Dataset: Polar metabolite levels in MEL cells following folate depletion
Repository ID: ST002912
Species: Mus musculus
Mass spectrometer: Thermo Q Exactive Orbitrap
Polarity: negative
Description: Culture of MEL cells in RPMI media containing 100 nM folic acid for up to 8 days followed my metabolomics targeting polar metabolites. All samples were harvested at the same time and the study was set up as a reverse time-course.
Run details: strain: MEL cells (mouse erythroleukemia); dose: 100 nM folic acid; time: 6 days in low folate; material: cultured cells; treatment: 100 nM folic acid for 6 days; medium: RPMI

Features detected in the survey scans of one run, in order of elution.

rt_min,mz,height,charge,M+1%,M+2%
7.46,144.976,2.7e5,-,-,-
7.46,390.050,2.3e5,-,-,-
7.46,217.017,1.1e5,-,-,-
7.46,126.905,1.0e5,-,-,-
7.46,256.992,9.2e4,-,-,-
7.46,318.933,8.0e4,-,-,-
7.46,389.054,5.8e4,-,-,-
7.46,137.941,5.6e4,-,-,-
7.46,119.067,4.8e4,-,-,-
7.46,293.035,4.1e4,-,-,-
7.46,128.971,3.9e4,-,-,-
7.46,249.150,3.8e4,-,-,-
7.46,252.995,3.8e4,-,-,-
7.50,784.157,4.0e5,1,39,-
7.50,372.972,2.0e5,-,-,-
7.50,213.002,1.5e5,-,-,-
7.50,392.049,1.4e5,-,-,-
7.50,129.015,1.2e5,-,-,-
7.50,376.120,9.3e4,-,-,-
7.50,187.109,5.9e4,-,-,-
7.50,159.067,4.6e4,-,-,-
7.50,120.973,4.0e4,-,-,-
7.50,820.577,3.9e4,-,-,-
7.50,121.041,3.7e4,-,-,-
7.50,408.048,3.7e4,-,-,-
7.50,239.130,3.5e4,-,-,-
7.54,96.978,2.1e5,-,-,-
7.54,371.976,5.7e4,-,-,-
7.54,140.978,5.6e4,-,-,-
7.54,118.999,4.5e4,-,-,-
7.54,156.067,4.0e4,-,-,-
7.54,211.098,4.0e4,-,-,-
7.54,175.014,3.8e4,-,-,-
7.54,191.092,3.6e4,-,-,-
7.54,129.059,3.6e4,-,-,-
7.54,423.041,3.4e4,-,-,-
7.54,127.015,3.3e4,-,-,-
7.54,485.205,3.2e4,-,-,-
7.54,144.067,3.1e4,-,-,-
7.54,290.089,2.8e4,-,-,-
7.54,386.035,2.7e4,-,-,-
7.58,157.051,4.9e4,-,-,-
7.58,455.099,4.5e4,-,-,-
7.58,242.177,4.0e4,-,-,-
7.58,147.067,4.0e4,-,-,-
7.58,206.047,2.6e4,-,-,-
7.62,76.970,3.2e5,-,-,-
7.62,348.030,1.5e5,-,-,-
7.62,137.987,6.6e4,-,-,-
7.62,303.037,4.3e4,-,-,-
7.62,201.078,3.8e4,-,-,-
7.62,213.186,3.4e4,-,-,-
7.62,93.035,3.0e4,-,-,-
7.62,365.056,2.8e4,-,-,-
7.62,353.202,2.7e4,-,-,-
7.65,300.040,1.1e5,-,-,-
7.65,174.017,7.2e4,-,-,-
7.65,372.095,7.0e4,-,-,-
7.65,325.167,4.4e4,-,-,-
7.65,429.153,4.1e4,-,-,-
7.65,118.023,4.1e4,-,-,-
7.65,376.067,4.0e4,-,-,-
7.65,163.062,4.0e4,-,-,-
7.65,237.077,3.5e4,-,-,-
7.65,137.025,2.5e4,-,-,-
7.69,420.146,4.0e5,1,23,-
7.69,202.049,4.0e5,-,-,-
7.69,212.076,3.2e5,-,-,-
7.69,186.087,2.7e5,-,-,-
7.69,189.091,2.6e5,-,-,-
7.69,261.062,2.4e5,-,-,-
7.69,121.030,2.0e5,-,-,-
7.69,105.936,9.8e4,-,-,-
7.69,149.034,7.3e4,-,-,-
7.69,152.535,6.7e4,-,-,-
7.69,258.922,5.4e4,-,-,-
7.69,166.023,5.2e4,-,-,-
7.69,354.085,5.1e4,-,-,-
7.69,242.042,4.8e4,-,-,-
7.69,185.083,4.6e4,-,-,-
7.69,163.041,4.3e4,-,-,-
7.69,117.056,4.1e4,-,-,-
7.69,159.067,4.1e4,-,-,-
7.69,188.021,4.0e4,-,-,-
7.69,400.075,3.7e4,-,-,-
7.69,100.988,3.6e4,-,-,-
7.69,113.025,3.5e4,-,-,-
7.69,86.025,3.1e4,-,-,-
7.69,228.050,2.4e4,-,-,-
7.73,204.088,2.9e5,-,-,-
7.73,135.945,1.3e5,-,-,-
7.73,390.983,1.1e5,-,-,-
7.73,336.328,1.0e5,-,-,-
7.73,191.012,9.3e4,-,-,-
7.73,218.023,6.3e4,-,-,-
7.73,266.071,5.4e4,-,-,-
7.73,302.137,4.8e4,-,-,-
7.73,134.865,4.6e4,-,-,-
7.73,158.083,4.5e4,-,-,-
7.73,238.128,4.3e4,-,-,-
7.73,127.077,4.1e4,-,-,-
7.73,140.072,3.6e4,-,-,-
7.73,191.108,3.6e4,-,-,-
7.73,174.041,3.6e4,-,-,-
7.73,211.035,3.5e4,-,-,-
7.73,349.032,3.3e4,-,-,-
7.73,279.036,2.8e4,-,-,-
7.73,170.083,2.8e4,-,-,-
7.73,255.013,2.4e4,-,-,-
7.77,83.014,3.1e5,-,-,-
7.77,96.978,2.7e5,-,-,-
7.77,305.033,7.6e4,-,-,-
7.77,179.036,4.2e4,-,-,-
7.77,362.104,4.2e4,-,-,-
7.77,160.026,3.6e4,-,-,-
7.77,132.030,3.3e4,-,-,-
7.77,820.577,3.0e4,-,-,-
7.77,231.013,3.0e4,-,-,-
7.81,90.972,2.8e5,-,-,-
7.81,149.046,2.5e5,-,-,-
7.81,297.047,1.0e5,-,-,-
7.81,170.997,9.6e4,-,-,-
7.81,147.067,5.4e4,-,-,-
7.81,341.074,4.9e4,-,-,-
7.81,129.068,3.6e4,-,-,-
7.81,128.981,3.6e4,-,-,-
7.81,192.040,3.3e4,-,-,-
7.81,172.002,3.2e4,-,-,-
7.81,250.987,3.2e4,-,-,-
7.85,398.059,8.8e4,-,-,-
7.85,138.942,6.6e4,-,-,-
7.85,215.013,6.5e4,-,-,-
7.85,412.111,5.7e4,-,-,-
7.85,267.233,4.7e4,-,-,-
7.85,259.130,4.7e4,-,-,-
7.85,163.113,4.1e4,-,-,-
7.85,174.955,3.9e4,-,-,-
7.85,168.955,3.1e4,-,-,-
7.85,227.093,2.9e4,-,-,-
7.85,127.052,2.8e4,-,-,-
7.85,314.031,2.7e4,-,-,-
7.85,234.043,2.6e4,-,-,-
7.88,94.993,1.2e5,-,-,-
7.88,172.971,7.8e4,-,-,-
7.88,245.044,6.6e4,-,-,-
7.88,322.051,4.1e4,-,-,-
7.88,122.025,4.1e4,-,-,-
7.88,389.054,4.0e4,-,-,-
7.88,269.213,4.0e4,-,-,-
7.88,80.012,3.8e4,-,-,-
7.88,162.013,3.8e4,-,-,-
7.88,102.028,3.2e4,-,-,-
7.88,296.027,3.1e4,-,-,-
7.88,298.157,2.9e4,-,-,-
7.92,122.968,2.2e5,-,-,-
7.92,191.030,9.6e4,-,-,-
7.92,381.544,7.8e4,-,-,-
7.92,100.041,7.4e4,-,-,-
7.92,140.979,6.0e4,-,-,-
7.92,134.047,5.1e4,-,-,-
7.92,222.045,4.2e4,-,-,-
7.92,176.029,3.8e4,-,-,-
7.92,100.988,3.3e4,-,-,-
7.92,279.234,3.2e4,-,-,-
7.92,242.177,3.2e4,-,-,-
7.92,433.195,2.6e4,-,-,-
7.96,404.059,4.4e5,2,42,-
7.96,96.978,2.7e5,-,-,-
7.96,152.981,2.5e5,-,-,-
7.96,425.059,2.3e5,-,-,-
7.96,255.033,2.3e5,3,46,-
7.96,127.999,2.0e5,-,-,-
7.96,382.064,1.2e5,-,-,-
7.96,248.701,1.1e5,-,-,-
7.96,212.018,1.0e5,-,-,-
7.96,344.036,9.7e4,-,-,-
7.96,129.025,8.9e4,-,-,-
7.96,127.040,8.4e4,-,-,-
7.96,154.948,7.3e4,-,-,-
7.96,166.958,6.1e4,-,-,-
7.96,113.025,5.3e4,-,-,-
7.96,257.968,5.2e4,-,-,-
7.96,189.041,4.8e4,-,-,-
7.96,323.063,4.4e4,-,-,-
7.96,120.973,4.4e4,-,-,-
7.96,211.098,4.0e4,-,-,-
7.96,399.042,3.9e4,-,-,-
7.96,187.062,3.6e4,-,-,-
7.96,211.035,3.6e4,-,-,-
7.96,419.070,3.6e4,-,-,-
7.96,190.932,3.3e4,-,-,-
7.96,205.160,3.3e4,-,-,-
7.96,407.064,3.0e4,-,-,-
7.96,118.999,2.9e4,-,-,-
7.96,325.167,2.5e4,-,-,-
8.00,95.980,4.1e5,-,-,-
8.00,408.061,1.5e5,-,-,-
8.00,414.542,8.3e4,-,-,-
8.00,145.051,7.8e4,-,-,-
8.00,216.033,7.2e4,-,-,-
